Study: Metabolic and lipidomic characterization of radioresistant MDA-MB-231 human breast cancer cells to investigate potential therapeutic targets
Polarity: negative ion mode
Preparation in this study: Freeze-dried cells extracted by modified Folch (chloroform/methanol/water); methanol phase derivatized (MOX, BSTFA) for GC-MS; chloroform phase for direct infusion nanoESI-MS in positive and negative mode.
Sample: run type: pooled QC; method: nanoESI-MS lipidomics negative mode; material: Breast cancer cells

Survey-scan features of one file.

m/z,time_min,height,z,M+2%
512.2,0.63,3.4e3,-,-
598.0,0.63,3.2e3,-,-
1061.6,0.63,3.1e3,-,-
641.8,0.63,2.8e3,-,-
639.5,0.63,2.8e3,-,-
863.6,0.63,6.4e3,-,-
748.6,0.63,5.6e3,1,-
580.1,0.63,4.2e3,-,-
792.5,0.63,3.3e3,-,-
834.1,0.63,3.3e3,-,-
889.6,0.63,3.0e3,-,-
1087.4,0.63,3.0e3,-,-
1069.5,0.63,2.9e3,-,-
844.6,0.63,4.2e3,-,-
775.6,0.63,3.7e3,1,-
557.6,0.63,3.1e3,-,-
540.4,0.63,3.1e3,-,-
792.5,0.63,2.9e3,-,-
722.5,0.63,2.9e3,-,-
610.3,0.63,6.4e3,-,-
566.9,0.63,4.7e3,-,-
632.7,0.63,3.9e3,-,-
804.5,0.63,3.1e3,-,-
1060.6,0.63,3.0e3,-,-
636.9,0.63,2.9e3,-,-
568.1,0.64,6.9e3,1,-
1058.6,0.64,2.8e3,-,-
1041.4,0.64,2.8e3,-,-
511.1,0.64,5.6e3,1,-
560.5,0.64,5.6e3,-,-
632.2,0.64,5.0e3,-,-
864.6,0.64,4.3e3,-,-
550.9,0.64,2.9e3,-,-
758.1,0.64,5.2e3,-,-
1062.6,0.64,4.2e3,-,-
577.3,0.64,3.7e3,-,-
1069.7,0.64,2.9e3,-,-
1038.6,0.64,2.8e3,-,-
590.1,0.64,5.2e3,-,-
534.4,0.64,5.1e3,-,-
614.3,0.64,5.0e3,-,-
863.5,0.64,4.9e3,-,-
759.4,0.64,4.6e3,-,-
509.7,0.64,3.9e3,-,-
832.4,0.64,3.6e3,-,-
589.6,0.64,3.4e3,-,-
840.6,0.64,3.0e3,-,-
606.7,0.65,5.9e3,-,-
758.2,0.65,5.7e3,-,-
613.1,0.65,5.6e3,-,-
784.0,0.65,4.4e3,-,-
597.6,0.65,3.7e3,-,-
1082.7,0.65,3.2e3,-,-
816.4,0.65,2.9e3,-,-
864.9,0.65,2.8e3,-,-
1088.1,0.65,2.8e3,-,-
835.7,0.65,5.3e3,-,-
1065.4,0.65,4.2e3,-,-
831.2,0.65,3.3e3,-,-
888.8,0.65,3.3e3,-,-
612.4,0.65,5.9e3,-,-
1039.5,0.65,3.6e3,-,-
626.1,0.65,3.6e3,1,-
776.5,0.65,3.4e3,-,-
570.2,0.65,2.9e3,-,-
568.8,0.65,2.8e3,-,-
1066.0,0.65,3.9e3,-,-
1068.5,0.65,3.7e3,-,-
556.4,0.65,3.4e3,-,-
1012.6,0.65,2.9e3,-,-
567.1,0.65,5.9e3,-,-
538.4,0.65,5.1e3,-,-
550.0,0.65,4.8e3,-,-
757.8,0.65,4.6e3,-,-
1040.5,0.65,3.9e3,-,-
636.0,0.65,3.2e3,-,-
551.5,0.65,3.1e3,-,-
1038.4,0.65,3.1e3,-,-
1083.7,0.65,2.8e3,-,-
790.4,0.66,5.7e3,1,-
632.4,0.66,4.1e3,-,-
809.9,0.66,4.0e3,-,-
631.0,0.66,3.9e3,-,-
642.1,0.66,3.6e3,1,-
617.3,0.66,3.4e3,-,-
597.3,0.66,4.6e3,-,-
606.9,0.66,4.3e3,-,-
539.5,0.66,3.1e3,-,-
764.5,0.66,2.7e3,1,-
805.4,0.66,3.9e3,-,-
630.2,0.66,3.3e3,-,-
623.0,0.66,2.9e3,-,-
535.8,0.66,5.9e3,-,-
582.1,0.66,5.5e3,-,-
580.2,0.66,4.5e3,-,-
818.7,0.66,4.4e3,-,-
552.1,0.66,4.1e3,-,-
577.5,0.66,4.0e3,-,-
590.6,0.66,3.6e3,-,-
539.3,0.66,6.1e3,-,-
511.3,0.66,4.4e3,-,-
509.5,0.66,4.1e3,-,-
615.2,0.66,3.6e3,-,-
641.3,0.66,3.2e3,-,-
844.5,0.66,2.8e3,-,-
789.6,0.67,6.3e3,-,-
819.4,0.67,4.9e3,-,-
592.4,0.67,4.9e3,-,-
550.2,0.67,4.3e3,-,-
805.7,0.67,4.0e3,-,-
838.6,0.67,3.2e3,-,-
533.0,0.67,3.1e3,-,-
568.2,0.67,6.6e3,-,-
747.7,0.67,6.5e3,-,-
606.3,0.67,4.6e3,-,-
540.1,0.67,3.8e3,-,-
883.6,0.67,3.7e3,-,-
615.4,0.67,3.6e3,-,-
578.1,0.67,6.3e3,-,-
593.0,0.67,4.5e3,-,-
540.1,0.67,3.4e3,-,-
764.5,0.67,2.8e3,-,-
613.3,0.67,5.4e3,-,-
596.5,0.67,5.2e3,-,-
617.1,0.67,5.1e3,-,-
775.6,0.67,3.2e3,-,-
773.5,0.67,3.0e3,-,-
512.1,0.67,2.8e3,-,-
635.1,0.67,2.8e3,-,-
759.6,0.68,7.1e3,-,-
559.3,0.68,6.8e3,-,-
718.6,0.68,5.7e3,-,-
558.2,0.68,4.5e3,-,-
640.1,0.68,4.0e3,-,-
533.1,0.68,3.5e3,-,-
615.0,0.68,3.4e3,-,-
820.4,0.68,3.0e3,-,-
837.4,0.68,3.0e3,-,-
865.6,0.68,2.9e3,-,-
556.2,0.68,2.8e3,-,-
887.6,0.68,6.4e3,-,-
1066.2,0.68,4.8e3,-,-
750.6,0.68,4.4e3,1,-
1065.4,0.68,4.1e3,-,-
810.5,0.68,3.4e3,-,-
721.6,0.68,2.8e3,-,-
599.9,0.68,3.9e3,-,-
569.2,0.68,3.2e3,-,-
551.7,0.68,2.9e3,-,-
557.0,0.68,5.6e3,-,-
719.6,0.68,4.5e3,-,-
861.6,0.68,3.6e3,1,-
785.1,0.68,7.2e3,-,-
583.3,0.68,7.1e3,-,-
759.2,0.68,5.5e3,-,-
1089.5,0.68,2.8e3,-,-
607.1,0.69,5.9e3,-,-
538.9,0.69,5.9e3,-,-
614.1,0.69,5.2e3,-,-
1064.5,0.69,5.0e3,-,-
834.5,0.69,4.4e3,-,-
804.4,0.69,3.6e3,-,-
1061.8,0.69,3.1e3,-,-
552.6,0.69,2.9e3,-,-
1059.4,0.69,2.8e3,-,-
615.6,0.69,6.3e3,-,-
535.8,0.69,5.9e3,-,-
835.5,0.69,5.1e3,-,-
557.1,0.69,5.0e3,-,-
600.0,0.69,3.8e3,-,-
1041.7,0.69,3.5e3,-,-
834.1,0.69,3.0e3,-,-
616.5,0.69,5.3e3,-,-
833.6,0.69,4.0e3,-,-
581.1,0.69,3.9e3,-,-
722.6,0.69,3.8e3,-,-
623.7,0.69,2.9e3,-,-
560.0,0.69,5.6e3,-,-
579.1,0.69,4.4e3,-,-
597.2,0.69,4.1e3,-,-
810.6,0.69,4.0e3,-,-
595.7,0.69,4.0e3,-,-
640.1,0.69,3.5e3,-,-
634.0,0.69,3.3e3,-,-
591.6,0.69,3.0e3,-,-
601.2,0.69,2.9e3,-,-
819.5,0.69,4.4e3,-,-
508.4,0.69,2.8e3,-,-
534.6,0.70,7.0e3,-,-
1067.8,0.70,4.2e3,-,-
816.4,0.70,3.4e3,-,-
1086.3,0.70,3.0e3,-,-
814.2,0.70,2.9e3,-,-
624.1,0.70,2.9e3,-,-
604.9,0.70,2.7e3,-,-
596.5,0.70,5.6e3,-,-
748.6,0.70,5.2e3,-,-
864.6,0.70,3.9e3,-,-
640.3,0.70,3.7e3,-,-
744.6,0.70,2.7e3,-,-
595.4,0.70,5.6e3,-,-
784.3,0.70,5.4e3,-,-
539.3,0.70,4.8e3,-,-
600.0,0.70,3.9e3,-,-
618.1,0.70,3.8e3,-,-
666.2,0.70,3.0e3,-,-
808.9,0.70,5.7e3,-,-
836.5,0.70,4.2e3,1,-
567.5,0.70,3.7e3,-,-
776.5,0.70,3.2e3,1,-
832.9,0.70,3.1e3,-,-
510.5,0.70,3.0e3,-,-
634.1,0.70,2.9e3,-,-
1014.4,0.70,2.9e3,1,-
636.2,0.70,2.7e3,-,-
582.5,0.71,6.7e3,-,-
593.6,0.71,4.9e3,-,-
1068.2,0.71,3.1e3,-,-
583.8,0.71,7.1e3,-,-
886.6,0.71,6.9e3,-,-
718.6,0.71,5.3e3,-,-
790.4,0.71,6.4e3,-,-
509.0,0.71,6.3e3,-,-
617.1,0.71,4.1e3,-,-
844.4,0.71,3.5e3,-,-
1063.6,0.71,3.1e3,-,-
549.0,0.71,3.1e3,-,-
1012.8,0.71,2.9e3,-,-
623.1,0.71,2.9e3,-,-
580.2,0.71,4.1e3,-,-
592.7,0.71,3.1e3,-,-
1030.8,0.71,2.9e3,-,-
750.6,0.71,5.0e3,-,-
1041.1,0.71,3.3e3,-,-
790.9,0.71,2.8e3,-,-
593.0,0.72,4.2e3,-,-
775.6,0.72,4.1e3,1,-
556.4,0.72,3.5e3,-,-
1013.6,0.72,3.0e3,-,-
606.2,0.72,3.0e3,-,-
591.6,0.72,3.0e3,-,-
619.0,0.72,2.8e3,-,-
807.0,0.72,5.7e3,-,-
591.1,0.72,3.9e3,-,-
613.7,0.72,3.9e3,-,-
749.6,0.72,3.4e3,-,-
1042.6,0.72,3.3e3,-,-
581.3,0.72,3.1e3,-,-
523.1,0.72,2.8e3,-,-
630.9,0.72,4.2e3,-,-
595.7,0.72,4.1e3,-,-
861.6,0.72,4.1e3,1,-
1068.4,0.72,3.3e3,-,-
641.0,0.72,3.1e3,-,-
1087.2,0.72,3.0e3,-,-
605.8,0.72,2.9e3,-,-
612.3,0.72,6.1e3,-,-
558.6,0.72,5.5e3,-,-
551.1,0.72,4.1e3,-,-
833.9,0.72,3.6e3,1,-
632.3,0.72,3.5e3,-,-
721.6,0.72,3.3e3,-,-
749.0,0.72,3.0e3,-,-
606.9,0.72,6.0e3,-,-
578.4,0.72,5.3e3,-,-
615.6,0.72,4.7e3,-,-
1068.9,0.72,3.0e3,-,-
809.2,0.73,4.4e3,-,-
818.0,0.73,4.0e3,-,-
792.5,0.73,3.5e3,1,-
816.4,0.73,3.4e3,-,-
811.6,0.73,2.9e3,-,-
633.3,0.73,2.9e3,-,-
1036.2,0.73,2.7e3,1,-
613.1,0.73,4.2e3,-,-
762.3,0.73,4.0e3,-,-
1064.4,0.73,3.7e3,-,-
888.5,0.73,3.6e3,1,-
1064.1,0.73,3.4e3,-,-
1086.3,0.73,3.3e3,-,-
626.5,0.73,3.1e3,1,-
619.1,0.73,3.0e3,1,-
616.3,0.73,6.4e3,-,-
785.0,0.73,5.5e3,-,-
1066.6,0.73,5.3e3,-,-
590.1,0.73,4.5e3,-,-
575.7,0.73,3.8e3,-,-
766.6,0.73,3.6e3,-,-
641.9,0.73,2.7e3,-,-
539.0,0.73,6.8e3,-,-
718.6,0.73,5.4e3,-,-
607.9,0.73,5.3e3,-,-
567.4,0.73,5.0e3,-,-
593.3,0.73,4.9e3,-,-
1066.2,0.73,4.2e3,-,-
551.2,0.73,3.8e3,-,-
774.6,0.73,3.7e3,-,-
589.7,0.73,3.2e3,-,-
606.0,0.73,3.2e3,-,-
766.6,0.73,3.0e3,-,-
596.1,0.74,7.2e3,-,-
538.4,0.74,5.3e3,-,-
578.7,0.74,3.6e3,-,-
1063.0,0.74,3.1e3,-,-
1059.7,0.74,3.1e3,-,-
778.5,0.74,3.0e3,-,-
863.7,0.74,5.5e3,-,-
567.1,0.74,5.4e3,-,-
511.1,0.74,5.2e3,-,-
581.7,0.74,3.4e3,-,-
1087.4,0.74,3.2e3,-,-
512.0,0.74,3.1e3,-,-
757.6,0.74,3.0e3,-,-
549.1,0.74,3.0e3,-,-
1099.6,0.74,2.8e3,-,-
583.8,0.74,5.8e3,-,-
588.1,0.74,5.5e3,-,-
576.2,0.74,4.8e3,-,-
639.6,0.74,3.4e3,-,-
748.6,0.74,5.8e3,-,-
818.4,0.74,5.8e3,-,-
592.1,0.74,5.6e3,-,-
606.5,0.74,5.6e3,-,-
719.6,0.74,4.0e3,-,-
632.4,0.74,3.8e3,-,-
632.6,0.74,3.3e3,-,-
759.9,0.74,7.0e3,-,-
835.6,0.74,6.0e3,-,-
783.8,0.74,4.9e3,-,-
1065.4,0.74,3.7e3,-,-
1061.0,0.74,3.2e3,-,-
820.4,0.74,2.8e3,-,-
610.5,0.75,7.1e3,1,-
595.1,0.75,6.6e3,-,-
607.0,0.75,6.5e3,-,-
538.1,0.75,5.8e3,-,-
863.7,0.75,5.4e3,-,-
1034.6,0.75,3.1e3,-,-
862.6,0.75,2.9e3,-,-
782.9,0.75,2.7e3,-,-
558.9,0.75,7.0e3,-,-
578.0,0.75,6.4e3,-,-
558.5,0.75,6.3e3,-,-
618.1,0.75,3.8e3,-,-
1038.5,0.75,3.6e3,-,-
1042.4,0.75,3.2e3,-,-
586.4,0.75,7.1e3,-,-
747.7,0.75,6.3e3,-,-
556.7,0.75,4.6e3,-,-
632.0,0.75,3.9e3,-,-
626.1,0.75,3.4e3,-,-
746.6,0.75,3.3e3,-,-
1087.7,0.75,3.1e3,-,-
745.6,0.75,2.9e3,-,-
552.1,0.75,4.2e3,-,-
591.1,0.75,3.9e3,-,-
831.6,0.75,3.7e3,-,-
567.5,0.75,4.1e3,-,-
599.2,0.75,4.0e3,-,-
844.5,0.75,3.4e3,-,-
597.5,0.75,3.2e3,-,-
883.5,0.75,3.2e3,-,-
592.1,0.76,5.9e3,-,-
886.7,0.76,5.3e3,-,-
836.5,0.76,4.4e3,1,-
790.6,0.76,3.7e3,-,-
589.6,0.76,3.4e3,-,-
719.5,0.76,3.8e3,-,-
634.0,0.76,3.1e3,-,-
1012.4,0.76,3.0e3,-,-
637.2,0.76,2.8e3,-,-
1095.3,0.76,2.8e3,-,-
600.0,0.76,4.1e3,-,-
750.6,0.76,3.8e3,-,-
582.3,0.76,6.0e3,-,-
615.2,0.76,3.9e3,-,-
722.7,0.76,3.6e3,-,-
533.8,0.76,3.5e3,-,-
1014.5,0.76,3.3e3,1,-
1063.7,0.76,3.1e3,-,-
580.6,0.76,3.0e3,-,-
761.0,0.77,5.8e3,-,-
550.1,0.77,4.7e3,-,-
596.9,0.77,3.7e3,-,-
533.3,0.77,3.5e3,-,-
845.4,0.77,3.1e3,1,-
790.4,0.77,5.2e3,-,-
718.7,0.77,4.7e3,-,-
591.3,0.77,3.8e3,-,-
776.5,0.77,3.2e3,-,-
1034.6,0.77,2.9e3,-,-
507.0,0.77,2.8e3,-,-
509.1,0.77,6.2e3,-,-
596.5,0.77,5.4e3,-,-
630.8,0.77,3.9e3,-,-
758.7,0.77,3.6e3,-,-
590.1,0.77,4.9e3,-,-
580.2,0.77,4.2e3,-,-
1062.6,0.77,3.4e3,-,-
593.4,0.77,3.2e3,-,-
